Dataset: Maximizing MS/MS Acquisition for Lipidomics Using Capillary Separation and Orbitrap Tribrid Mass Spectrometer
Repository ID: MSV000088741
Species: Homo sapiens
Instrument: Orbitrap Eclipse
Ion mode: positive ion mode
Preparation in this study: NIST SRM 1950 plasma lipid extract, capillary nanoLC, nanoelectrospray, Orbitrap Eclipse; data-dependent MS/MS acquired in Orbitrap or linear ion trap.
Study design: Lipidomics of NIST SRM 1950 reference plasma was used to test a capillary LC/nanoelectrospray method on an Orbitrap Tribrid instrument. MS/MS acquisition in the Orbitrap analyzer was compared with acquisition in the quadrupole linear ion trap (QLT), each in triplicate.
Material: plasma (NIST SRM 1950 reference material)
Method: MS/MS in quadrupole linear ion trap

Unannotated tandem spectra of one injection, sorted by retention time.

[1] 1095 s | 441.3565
56.9591:11 71.0430:9 80.9790:5 95.0940:8 99.0470:45 109.0790:8 111.0911:3 121.1110:5 123.1390:5 125.0161:7 126.1370:9 127.1060:8 135.1530:9 139.0480:3 153.0551:100 159.0471:19 167.0480:11 181.0621:90 198.8691:5 199.1730:32 203.1040:4 247.2621:3 265.2010:9 275.1560:10 341.2631:11 352.1400:9 381.2921:21 385.2591:32

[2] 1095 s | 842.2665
124.9951:12 184.0800:5 291.2321:50 556.9720:6 569.7290:8 572.0010:4 597.9860:5 598.8101:4 611.9011:4 626.0731:8 640.0801:6 654.3380:5 668.0580:5 670.1061:5 683.9341:7 684.3070:12 698.0891:16 698.5081:6 712.1600:100 712.7000:5 714.1510:12 726.2211:20 728.1190:10 740.1780:16 754.0991:19 754.5400:11 768.2300:15 824.3010:18

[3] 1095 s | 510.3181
86.1061:5 104.1100:100 123.0220:2 141.9770:3 184.0750:41 223.1010:2 475.3911:2 492.3091:8

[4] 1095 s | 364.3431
57.0250:57 67.0220:17 68.9900:20 71.0400:16 81.1030:21 83.0340:18 85.0191:22 88.1010:16 95.0380:51 96.1301:18 97.1041:30 98.9711:15 107.1271:17 109.0730:26 111.0310:19 121.1430:72 123.1030:17 125.1420:28 134.9960:48 149.0380:100 149.9890:45 151.0370:18 152.9880:15 252.0390:32 254.3201:47 272.2670:55 304.2030:18 346.2830:88

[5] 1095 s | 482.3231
85.0790:8 95.0180:8 104.0321:100 109.0410:10 111.1311:6 133.0690:31 137.1570:8 149.0780:5 177.0690:10 184.0690:40 215.1751:6 258.2130:6 283.1000:32 310.3440:7 340.2350:15 341.3220:80 352.1270:6 366.2940:8 408.1010:7 408.4720:5 421.2331:9 422.2390:75 422.8711:7 426.3340:11 447.4350:21 464.1230:8 464.5170:8 465.6530:6

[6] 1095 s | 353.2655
54.9221:15 56.9181:100 66.9861:22 69.0530:66 71.0280:59 81.0371:44 83.0750:57 85.0141:42 95.1320:76 96.9710:40 99.0810:64 100.0640:35 109.0350:69 111.1370:42 123.1301:46 135.1301:25 137.1120:18 149.1261:25 151.1220:28 163.1340:15 191.1560:24 240.8520:15 265.3071:15 296.8781:45 297.2090:57 311.2690:16 325.2310:18 335.2820:40

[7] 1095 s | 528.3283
58.9180:2 85.0821:6 86.0980:5 89.0590:5 104.0740:71 104.9790:3 123.0181:4 125.0501:2 133.0970:2 136.0790:2 141.8901:2 184.0280:100 186.9531:3 201.1560:2 228.0820:5 258.1500:3 312.3180:2 328.1041:2 345.0910:2 366.2691:4 457.0460:3 457.4360:3 475.4240:4 510.3170:34

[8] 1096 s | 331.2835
54.9440:15 56.9310:32 69.0850:9 71.1050:21 73.0240:21 82.9920:13 85.0441:9 90.9940:10 95.0770:13 97.1021:11 99.0571:100 108.0370:12 116.9940:7 121.0260:9 123.1541:12 135.1181:7 149.1031:7 159.0830:7 161.0571:11 173.0670:7 175.0310:9 177.0750:15 191.0660:6 228.9950:15 247.0390:18 271.1060:10 275.1071:10 313.2820:24

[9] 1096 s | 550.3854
72.9710:5 91.0290:4 104.1011:8 149.0331:21 167.0170:20 184.0011:10 221.1391:62 223.0820:2 225.0081:50 227.0830:7 238.9950:100 281.1410:5 284.9730:2 295.0911:32 299.0251:34 313.0550:4 313.3690:3 314.2980:13 355.0350:7 369.1430:38 532.7181:2

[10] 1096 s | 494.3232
81.0550:6 84.0620:4 84.9731:5 85.9820:6 94.9320:8 102.1251:5 104.0701:59 121.1380:4 123.0711:8 124.9930:4 135.1071:5 183.1171:4 184.0190:100 202.1130:4 237.0680:4 283.2560:7 284.0651:4 285.9260:3 286.2520:3 334.7440:3 335.3160:7 335.8971:3 353.1811:7 412.0830:3 434.3460:8 448.4351:5 461.0680:5 476.3051:23

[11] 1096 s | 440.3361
57.0550:10 61.9130:4 66.9841:5 68.9710:4 74.0800:3 81.0620:6 83.0681:6 85.0890:9 89.0321:4 95.0900:8 97.0960:4 100.0561:3 111.0320:6 125.0700:4 126.0280:100 151.0271:3 184.1681:8 202.1290:15 226.0811:3 283.2010:18 300.3180:14 340.0050:5 340.3990:83 380.2101:12 404.1371:4 405.2240:3 422.2170:6 423.3061:3

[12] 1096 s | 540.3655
300.3730:4 340.3320:100 366.3920:4
